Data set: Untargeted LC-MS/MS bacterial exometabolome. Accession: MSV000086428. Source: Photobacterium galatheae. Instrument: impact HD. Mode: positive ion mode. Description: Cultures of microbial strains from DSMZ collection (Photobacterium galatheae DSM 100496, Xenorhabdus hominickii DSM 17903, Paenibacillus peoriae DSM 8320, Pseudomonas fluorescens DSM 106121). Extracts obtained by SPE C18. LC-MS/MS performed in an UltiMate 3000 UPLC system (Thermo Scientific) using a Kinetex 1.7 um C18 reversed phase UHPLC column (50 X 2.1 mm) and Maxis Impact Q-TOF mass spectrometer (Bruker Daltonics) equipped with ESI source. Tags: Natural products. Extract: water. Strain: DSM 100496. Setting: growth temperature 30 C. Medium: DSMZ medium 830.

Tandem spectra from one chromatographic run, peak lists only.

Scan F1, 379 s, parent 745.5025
194.9750 100
551.5031 20
745.5021 19
552.5074 14
228.9592 4
553.5065 4
573.4781 3
603.5285 3
429.2274 3
195.9762 2

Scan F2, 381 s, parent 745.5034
194.9748 100
551.5017 26
745.5064 22
552.5045 9
195.9776 6
573.4843 5
553.5074 5
176.9615 4
261.1223 4
475.2353 4

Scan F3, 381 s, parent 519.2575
519.2562 100
261.1219 29
186.9658 11
517.3864 8
184.8592 7
517.4697 5
128.9175 5
444.3779 4
104.9481 4
242.8306 3

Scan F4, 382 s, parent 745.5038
194.9756 100
551.5012 17
745.5018 15
552.5109 8
573.4835 5
195.9772 4
553.5126 4
591.4907 4
184.8577 3
123.0759 3

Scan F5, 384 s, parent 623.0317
623.0322 100
540.0060 74
477.9853 39
558.0123 21
475.9913 18
393.9640 12
455.9819 12
415.9638 11
228.9587 11
413.9706 9

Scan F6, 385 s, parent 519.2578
519.2575 100
184.8626 15
104.9477 9
261.1208 8
242.8276 6
517.4279 5
186.9652 5
226.8525 4
270.9865 4
517.4695 3

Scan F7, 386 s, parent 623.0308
623.0330 100
540.0034 77
558.0123 30
477.9832 25
475.9828 16
393.9591 16
184.8583 13
455.9832 11
413.9684 11
415.9610 10

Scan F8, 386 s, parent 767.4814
767.4843 100
198.9476 44
497.2223 10
184.8592 8
475.2339 6
216.9587 6
685.4392 6
346.7741 5
519.2527 4
300.7921 3

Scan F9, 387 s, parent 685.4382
685.4369 100
519.2590 19
163.9755 11
184.8591 10
547.4662 9
520.2686 6
545.4507 6
523.4567 5
266.8753 5
228.9541 4

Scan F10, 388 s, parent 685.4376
685.4366 100
519.2551 12
520.2610 10
184.8588 7
163.9754 7
346.7753 6
186.9657 4
609.3856 4
523.4633 3
447.7080 3

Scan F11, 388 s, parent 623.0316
623.0333 100
540.0025 80
477.9839 30
558.0143 27
475.9902 17
415.9609 15
184.8594 15
393.9596 13
289.9252 12
228.9598 11

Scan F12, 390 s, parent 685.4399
685.4368 100
519.2593 18
184.8592 9
346.7776 5
523.4699 5
520.2612 4
643.4281 3
242.8204 3
337.0893 3
496.2632 3

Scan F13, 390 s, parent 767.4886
767.4850 100
198.9465 52
685.4340 10
184.8604 8
216.9563 8
199.9514 7
686.4366 6
497.2156 5
504.6920 4
163.9733 4

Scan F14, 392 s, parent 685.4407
685.4377 100
519.2553 18
520.2601 5
184.8581 5
346.7712 3
552.3329 3
545.4521 2
643.4411 2
609.4071 2
163.9821 2

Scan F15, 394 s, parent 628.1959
355.0569 100
223.0393 59
299.0450 39
284.9904 35
356.0610 27
359.0148 26
225.0195 22
371.0890 19
300.0453 19
357.0542 16

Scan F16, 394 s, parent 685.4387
685.4360 100
519.2560 21
184.8601 5
520.2650 4
523.4628 3
163.9806 3
545.4514 2
346.7740 2
74.0128 2
547.4625 2

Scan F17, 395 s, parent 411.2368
329.2286 100
104.9499 11
330.2325 11
184.8600 9
123.0023 4
207.1127 3
391.1591 3

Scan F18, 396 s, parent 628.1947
355.0572 100
223.0397 59
284.9915 38
299.0469 36
356.0567 30
359.0174 30
225.0185 21
300.0437 17
357.0570 17
184.8593 17

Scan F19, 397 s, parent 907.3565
907.3548 100
767.4811 17
768.4887 12
575.5049 11
162.0441 5
247.1440 4
198.9487 4
446.7037 4
886.3726 4
104.9470 3

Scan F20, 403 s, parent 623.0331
623.0307 100
540.0023 76
558.0130 30
475.9843 27
477.9817 22
184.8615 19
455.9803 14
393.9563 13
415.9616 12
457.9756 11

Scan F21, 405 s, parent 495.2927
495.2951 100
413.2595 19
184.8571 16
329.2320 10
415.2722 10
104.9476 9
301.1230 8
414.2632 8
363.1550 7
191.0013 6

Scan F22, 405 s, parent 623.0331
623.0319 100
540.0020 80
558.0149 37
477.9795 31
184.8597 20
455.9812 16
415.9640 15
475.9892 14
413.9701 14
393.9609 13

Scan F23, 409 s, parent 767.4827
767.4849 100
198.9465 45
685.4358 25
346.7774 10
686.4360 8
765.4224 7
519.2597 6
497.2114 6
132.9491 5
446.7041 4

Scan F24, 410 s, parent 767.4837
767.4838 100
198.9465 66
685.4320 45
686.4439 15
184.8576 11
216.9580 8
519.2512 8
687.4434 7
497.2195 6
284.7921 5

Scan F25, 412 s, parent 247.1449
124.0471 100
148.0524 23
165.0826 15
184.8605 10
83.0126 7
125.0501 6
107.0184 4

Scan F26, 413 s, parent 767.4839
767.4879 100
198.9462 68
685.4356 31
686.4419 25
446.7084 12
519.2634 11
184.8584 7
423.1856 6
707.1788 6
216.9569 5

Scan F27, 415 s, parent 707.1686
707.1738 100
571.4702 39
163.9759 36
549.4838 34
669.4523 29
551.3312 23
184.8608 21
120.9260 20
551.5026 19
607.3944 18

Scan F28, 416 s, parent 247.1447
124.0473 100
148.0517 35
184.8585 16
165.0845 11
107.0169 9
104.9477 7
82.8961 6
166.0831 6
125.0508 4
245.0909 4

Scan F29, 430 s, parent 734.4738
734.4736 100
163.9760 40
575.5032 31
597.4850 27
695.4608 20
120.9251 13
478.2233 12
413.1979 11
301.1931 7
598.4881 6

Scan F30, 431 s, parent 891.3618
891.3618 100
415.1360 6
712.4948 5
163.9744 5
750.5040 4
714.5132 3
753.4686 3
463.1744 3
734.4865 2
512.9962 2

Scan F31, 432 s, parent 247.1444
124.0482 100
148.0513 27
184.8592 14
104.9496 12
82.8947 7
107.0194 6
165.0822 6
166.9737 6
83.0128 5

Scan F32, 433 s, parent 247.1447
124.0469 100
148.0521 33
104.9476 20
80.8992 16
165.0804 9
125.0495 6
166.9742 5
149.0561 5
82.8976 4
184.8624 4

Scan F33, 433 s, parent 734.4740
734.4717 100
163.9753 38
575.5023 30
597.4833 23
695.4675 22
120.9258 18
598.4953 9
415.2112 8
478.2164 7
413.1942 7

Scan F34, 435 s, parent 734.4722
734.4724 100
163.9753 34
597.4839 29
695.4656 21
575.5043 21
120.9249 14
167.9474 13
413.1919 13
576.5011 11
478.2261 9

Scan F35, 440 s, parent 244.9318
124.0479 100
184.8594 39
148.0534 19
80.8982 14
185.8619 7
107.0129 7
160.9836 7
82.8952 6
104.9497 6
125.0515 5

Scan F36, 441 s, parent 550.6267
550.6252 100
184.8603 11
104.9479 4
209.0517 2
80.8996 2
469.3226 2
298.3332 2
123.0036 2
346.7799 2
266.8672 2

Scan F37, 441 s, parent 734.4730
734.4729 100
163.9758 35
597.4841 32
575.5009 26
695.4685 15
120.9253 12
413.1974 10
480.2467 9
301.1920 8
167.9463 8

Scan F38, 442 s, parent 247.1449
124.0477 100
148.0500 28
80.8991 18
104.9485 18
107.0193 14
125.0494 14
184.8597 9
83.0129 7
165.0805 6
149.0550 6

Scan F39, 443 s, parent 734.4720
734.4734 100
163.9750 22
597.4832 16
695.4724 13
575.4990 13
478.2247 11
301.1957 10
120.9270 10
413.1947 9
576.5043 8

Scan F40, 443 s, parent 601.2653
519.2582 100
520.2626 26
599.5015 11
184.8603 9
521.2638 6
599.5508 4
123.0017 3
231.0359 2
175.0014 2
295.1376 2

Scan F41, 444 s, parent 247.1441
124.0471 100
148.0505 29
165.0813 16
184.8598 12
80.8977 11
104.9488 9
125.0492 9
166.9738 6
149.0560 5
189.0859 5

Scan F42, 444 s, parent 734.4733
734.4733 100
163.9756 28
597.4814 25
575.5015 17
695.4584 14
478.2224 11
120.9260 9
413.1991 7
598.4901 7
479.2197 6

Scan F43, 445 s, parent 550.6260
550.6268 100
184.8595 5
298.3242 4
266.8711 3
175.0027 2
346.7779 2
123.0038 2
293.1194 2
547.5137 2
186.9702 2

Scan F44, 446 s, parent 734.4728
734.4756 100
163.9739 31
597.4839 19
575.4994 18
167.9483 15
695.4656 12
413.1992 10
120.9244 7
478.2183 6
242.8228 6

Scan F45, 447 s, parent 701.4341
701.4307 100
699.4188 13
184.8596 11
162.0439 10
123.0003 7
698.9851 6
176.0373 5
699.5519 5
193.0572 4
698.4833 4

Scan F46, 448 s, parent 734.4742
734.4722 100
163.9758 32
575.5026 18
695.4644 14
413.1980 13
120.9260 12
597.4868 12
185.9606 11
167.9474 9
671.5771 6

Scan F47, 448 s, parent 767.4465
685.4374 100
686.4418 45
519.2542 17
687.4467 13
198.9452 12
102.0842 8
184.8600 5
765.4302 3
100.0701 3
242.8266 3

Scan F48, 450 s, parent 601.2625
519.2585 100
520.2588 29
184.8594 8
521.2629 6
599.5012 6
337.0898 4
132.9473 3
104.9510 3
539.4087 3
231.0400 3

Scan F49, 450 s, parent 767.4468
685.4379 100
686.4413 51
687.4447 9
198.9494 7
102.0825 6
519.2614 6
765.3906 5
520.2651 4
209.0517 4
100.0659 3

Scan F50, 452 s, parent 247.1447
124.0484 100
148.0503 23
166.9763 14
184.8613 12
80.8988 11
125.0509 10
165.0824 9
104.9514 7
149.0526 6
107.0185 6

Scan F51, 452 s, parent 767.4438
685.4342 100
686.4417 45
687.4354 13
519.2540 12
198.9434 6
589.4767 6
520.2573 5
102.0839 5
765.4468 4
197.0524 3

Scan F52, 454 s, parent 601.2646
519.2548 100
520.2602 40
599.5111 8
104.9484 6
184.8602 5
80.8993 4
253.1178 4
237.0850 4
186.9618 3
579.9333 3

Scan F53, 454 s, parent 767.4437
685.4384 100
686.4441 61
687.4407 13
198.9476 12
519.2699 8
102.0829 6
589.4818 6
765.4249 6
100.0689 6
520.2607 5

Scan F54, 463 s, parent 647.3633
647.3644 100
587.5534 2
588.5550 2
266.8814 1
644.5385 1
645.5446 1
184.8595 1
209.0542 1
175.0040 1
197.0519 1

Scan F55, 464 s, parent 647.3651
647.3658 100
587.5458 2
645.3696 1
608.4278 1
337.0902 1
175.0042 1
644.5342 1
104.9486 1
184.8585 1
329.1425 1

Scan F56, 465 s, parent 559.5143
559.5140 100
557.4832 10
175.0038 8
184.8587 5
186.9620 5
242.8260 4
123.0028 4
520.2576 4
519.2604 4
176.0351 4

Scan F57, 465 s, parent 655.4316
655.4351 100
460.2906 64
461.2942 21
445.2626 21
446.2654 9
462.2917 5
519.2568 5
255.1115 4
439.1974 4
417.2229 4

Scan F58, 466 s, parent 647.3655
647.3656 100
608.4228 4
587.5422 2
337.0900 2
609.4227 1
588.5496 1
184.8607 1
645.5564 1
193.0508 1
309.1580 1

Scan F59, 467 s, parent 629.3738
629.3748 100
627.5452 11
627.5095 10
104.9490 9
184.8578 9
175.0002 8
123.0027 6
137.0194 6
80.8993 5
132.9505 5

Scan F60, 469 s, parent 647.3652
647.3665 100
608.4202 20
587.5596 4
186.9665 4
645.3638 3
104.9483 3
645.5579 3
329.1468 3
588.5481 2
337.0892 2

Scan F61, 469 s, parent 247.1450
124.0478 100
148.0532 24
104.9487 11
80.8988 7
162.9671 6
82.8975 5
125.0423 4

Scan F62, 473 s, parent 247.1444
124.0478 100
148.0517 28
104.9472 14
80.9002 12
166.9736 10
184.8604 10
82.8954 5
107.0167 5

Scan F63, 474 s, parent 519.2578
519.2577 100
123.0782 3
123.0038 3
104.9487 3
175.0016 3
517.3726 3
186.9652 2
132.9480 2
445.3817 2
446.3896 2

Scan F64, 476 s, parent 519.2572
519.2577 100
123.0787 5
517.3599 3
444.3743 3
104.9493 3
181.0517 3
175.0048 2
517.4686 2
123.0014 2
184.8590 2

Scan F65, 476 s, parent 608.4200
608.4197 100
186.9643 5
184.8608 4
132.9524 4
606.6863 3
209.0572 3
254.2254 3
211.0637 3
389.2887 3
104.9473 3

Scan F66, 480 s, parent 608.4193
608.4210 100
186.9634 8
605.5387 6
321.1165 6
104.9484 5
605.4323 5
323.1338 5
176.0314 5
160.9843 4
283.2448 4

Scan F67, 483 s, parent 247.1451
124.0471 100
148.0531 34
80.8984 16
125.0508 14
104.9488 12
165.0848 11
166.9759 9
107.0165 8
162.9652 6
184.8567 5

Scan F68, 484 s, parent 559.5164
559.5156 100
519.2609 6
160.9840 6
186.9684 5
235.1113 4
557.4905 4
104.9505 4
557.3995 4
175.0028 4
311.1633 3

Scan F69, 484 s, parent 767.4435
685.4387 100
686.4448 37
687.4427 14
102.0839 9
765.4388 6
519.2531 6
104.9487 4
198.9452 4
765.5571 4
186.9656 4

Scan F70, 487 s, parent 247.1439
124.0474 100
148.0530 20
166.9735 12
165.0791 10
80.8990 9
104.9504 7
107.0201 5
189.0841 4

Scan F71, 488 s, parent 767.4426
685.4372 100
686.4384 47
687.4440 15
102.0832 7
519.2509 7
175.0044 6
765.4382 4
765.5527 4
104.0616 3
198.9469 3

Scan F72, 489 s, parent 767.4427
685.4364 100
686.4410 44
687.4429 13
102.0839 12
198.9495 4
765.5528 4
104.0620 4
123.0035 4
104.9487 4
519.2488 4

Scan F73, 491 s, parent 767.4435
685.4359 100
686.4401 47
687.4446 17
102.0840 7
519.2516 6
688.4457 4
520.2701 3
198.9454 2
100.0687 2
685.0174 2

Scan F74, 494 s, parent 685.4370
685.4373 100

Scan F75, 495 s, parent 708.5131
551.3259 100
607.3871 95
495.2587 77
663.4542 76
552.3286 47
608.3921 46
664.4564 44
496.2620 19
665.4629 14
439.1922 12

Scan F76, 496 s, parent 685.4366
685.4366 100

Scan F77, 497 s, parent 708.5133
551.3243 100
607.3903 100
495.2584 84
663.4525 69
608.3958 44
552.3290 35
664.4561 33
496.2648 24
439.1948 9
609.4028 8

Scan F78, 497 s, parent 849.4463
685.4371 100
686.4379 43
687.4423 10
104.9479 4
186.9661 3

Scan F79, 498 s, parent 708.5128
551.3246 100
607.3892 95
663.4547 80
495.2621 67
608.3968 41
664.4575 38
552.3272 32
496.2625 21
439.1951 15
553.3308 9

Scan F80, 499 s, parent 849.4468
685.4376 100
686.4402 50
687.4427 11
186.9665 4
104.9494 4
688.4446 3
703.4463 2

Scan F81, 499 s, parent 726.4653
685.4365 100
686.4398 48
687.4431 12

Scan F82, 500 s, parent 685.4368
685.4368 100

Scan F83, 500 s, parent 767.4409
685.4366 100
686.4402 44
687.4442 12
102.0834 7

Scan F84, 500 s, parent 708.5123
607.3887 100
551.3239 95
495.2594 74
663.4540 61
552.3296 49
608.3936 48
664.4553 35
496.2635 23
439.1958 13
665.4609 10

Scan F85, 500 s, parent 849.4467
685.4374 100
686.4406 48
687.4440 11
104.9483 4
186.9690 3

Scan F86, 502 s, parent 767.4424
685.4369 100
686.4401 47
687.4445 11
102.0839 6
688.4466 2

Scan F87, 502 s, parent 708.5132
551.3257 100
607.3910 98
663.4562 90
495.2589 70
664.4597 49
608.3933 47
552.3284 44
496.2676 21
439.1954 13
609.3997 12

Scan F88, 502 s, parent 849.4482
685.4370 100
686.4397 45
687.4435 11
104.9488 5
186.9668 4

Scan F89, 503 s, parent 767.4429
685.4377 100
686.4406 45
687.4471 11
102.0839 5

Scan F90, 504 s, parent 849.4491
685.4383 100
686.4419 45
687.4454 10
104.9484 4
186.9647 3

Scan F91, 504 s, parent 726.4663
685.4382 100
686.4418 48
687.4454 11

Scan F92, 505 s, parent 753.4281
685.4386 100
686.4433 53
687.4467 12
88.0651 10
607.3901 3
552.3269 2

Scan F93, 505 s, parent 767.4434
685.4385 100
686.4430 44
687.4463 10
102.0837 6

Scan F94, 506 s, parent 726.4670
685.4386 100
686.4420 47
687.4453 11

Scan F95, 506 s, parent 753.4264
685.4377 100
686.4431 44
88.0644 13
687.4479 9
551.3234 2
552.3361 2
607.3818 2

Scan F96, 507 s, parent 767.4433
685.4382 100
686.4407 44
687.4459 11
102.0833 7

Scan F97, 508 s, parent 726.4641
685.4379 100
686.4412 50
687.4440 11

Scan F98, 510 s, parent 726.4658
685.4377 100
686.4415 48
687.4439 11

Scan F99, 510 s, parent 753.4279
685.4366 100
686.4431 54
88.0652 16
687.4445 15
663.4556 4
607.3904 3
89.0668 3
90.0456 3
551.3238 2

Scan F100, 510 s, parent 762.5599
685.4379 100
686.4406 17
102.0838 17
100.0677 14
607.3893 4
663.4589 4
551.3196 2

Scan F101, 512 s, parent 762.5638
685.4384 100
100.0678 14
686.4438 13
102.0844 9
551.3254 3
607.3899 3
760.4944 3
104.9499 2

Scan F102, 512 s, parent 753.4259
685.4380 100
686.4410 48
88.0646 23
687.4459 14
664.4683 3
607.3855 3
89.0670 2
551.3320 2

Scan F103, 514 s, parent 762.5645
685.4376 100
102.0839 18
100.0677 17
686.4407 12
607.3960 3
663.4466 3
551.3253 3
664.4631 3
104.0632 2
104.9485 2

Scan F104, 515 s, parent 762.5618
685.4374 100
100.0673 22
102.0842 19
686.4382 16
551.3313 5
663.4520 5
607.3891 5
760.4794 4
104.9489 3
495.2592 3

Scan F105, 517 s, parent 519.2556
519.2556 100
123.0774 6
517.3809 5
446.3917 2
517.2897 2
120.9459 2
237.0893 2
123.0011 2
175.0013 2
211.0679 2

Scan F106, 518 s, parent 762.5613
685.4351 100
100.0668 26
102.0835 22
686.4396 15
760.4839 9
551.3240 8
663.4531 7
607.3845 5
495.2641 5
101.0713 4

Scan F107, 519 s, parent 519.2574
519.2577 100
517.3661 10
123.0764 8
446.3896 4
444.3777 4
517.4719 3
517.4152 3
175.0018 3
251.1060 3
329.0316 2

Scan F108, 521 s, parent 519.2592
519.2587 100
517.3743 8
444.3744 8
123.0756 5
175.0031 4
193.0537 3
517.4681 3
446.3839 3
132.9484 2
209.0534 2

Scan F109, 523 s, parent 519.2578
519.2585 100
123.0036 4
517.4689 4
123.0771 3
175.0024 3
517.3622 3
517.2858 3
197.0516 3
209.0510 3
251.1071 3

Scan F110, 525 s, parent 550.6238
550.6269 100
298.3255 3
160.9855 2
255.1063 2
123.0041 2
104.9519 2
181.0530 2
548.6073 2
165.0189 2
299.3336 1

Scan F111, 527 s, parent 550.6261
550.6251 100
298.3266 4
489.3182 2
123.0025 2
489.2716 2
251.1025 2
132.9524 1
299.3340 1
251.0671 1
197.0503 1

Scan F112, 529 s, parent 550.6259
550.6247 100
298.3296 4
123.0017 3
307.1394 3
197.0520 2
507.0026 2
279.1355 2
104.9488 2
175.0038 2
223.0691 2

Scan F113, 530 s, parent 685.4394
685.4392 100

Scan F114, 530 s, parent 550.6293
550.6279 100
104.9482 3
281.1173 2
181.0569 2
132.9509 2
548.5195 2
353.1490 2
547.3488 2
100.0684 2
494.2734 1

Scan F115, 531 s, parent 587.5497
587.5481 100
585.5335 10
585.4749 4
175.0038 3
529.4457 3
579.9353 3
104.9482 3
197.0544 3
565.9235 2
251.0710 2

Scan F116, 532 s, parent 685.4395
685.4396 100
359.0140 1

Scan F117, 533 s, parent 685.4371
685.4365 100

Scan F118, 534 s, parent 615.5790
615.5795 100
559.5096 4
613.3270 3
367.1565 3
186.9684 3
613.5437 2
197.0477 2
329.1422 2
191.0383 2
181.0549 2
